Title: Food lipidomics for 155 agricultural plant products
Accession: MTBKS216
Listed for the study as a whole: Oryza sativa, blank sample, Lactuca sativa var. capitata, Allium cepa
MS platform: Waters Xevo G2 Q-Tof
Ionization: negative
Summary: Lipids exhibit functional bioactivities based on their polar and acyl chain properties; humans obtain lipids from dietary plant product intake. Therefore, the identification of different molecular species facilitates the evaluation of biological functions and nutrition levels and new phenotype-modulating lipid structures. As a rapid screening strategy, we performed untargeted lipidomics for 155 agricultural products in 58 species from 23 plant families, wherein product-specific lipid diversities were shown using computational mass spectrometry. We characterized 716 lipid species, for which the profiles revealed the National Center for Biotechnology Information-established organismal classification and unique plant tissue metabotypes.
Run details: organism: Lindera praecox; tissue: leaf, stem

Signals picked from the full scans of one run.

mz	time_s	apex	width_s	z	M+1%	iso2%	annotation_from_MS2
997.554	324	2.9e3	6	1	86	47
695.461	324	1.1e3	10	-	-	-
717.601	324	1.7e3	6	1	46	-
176.842	324	1.5e3	15	-	-	-
690.582	324	1.4e3	5	1	38	36
545.457	325	1.2e3	6	-	-	-
671.466	325	1.1e3	17	1	58	-
870.654	326	8.4e3	4	1	59	-
180.836	326	8.6e2	8	-	-	-
860.641	327	4.4e3	5	1	54	45
887.660	327	3.3e3	4	1	60	-
824.664	327	2.2e3	4	1	50	-
984.643	327	8.7e2	7	1	71	75
974.724	328	3.4e3	6	1	65	27
599.508	328	1.1e3	5	-	-	-
765.621	329	1.7e3	7	1	60	22
812.625	329	1.3e3	5	-	-	-
1000.734	330	1.5e3	5	-	-	-
867.643	330	1.3e3	3	-	-	-
868.623	330	9.0e2	3	-	-	-
1001.754	330	1.2e3	5	-	-	-
810.606	331	1.3e3	5	-	-	-
573.489	331	1.2e3	5	-	-	-
489.431	332	3.3e4	6	1	36	10	C32H57O3-
158.973	332	1.3e3	10	-	-	-
552.425	332	1.2e3	5	-	-	-
798.600	333	2.5e3	9	1	50	-
927.500	333	2.0e3	7	1	65	62
951.537	333	1.5e3	7	1	95	-
1381.969	333	1.2e3	6	-	-	-
937.531	334	6.6e4	6	1	77	44
954.523	334	5.2e3	7	1	73	29
1052.510	334	3.7e3	6	1	52	25
976.548	334	2.5e3	6	1	64	32
975.556	334	1.6e3	5	-	-	-
999.558	334	9.2e2	8	1	97	68
672.464	336	9.9e2	3	-	-	-
930.506	336	9.7e2	7	-	-	-
684.612	338	2.1e3	5	1	42	-
561.486	338	2.7e3	6	-	-	-
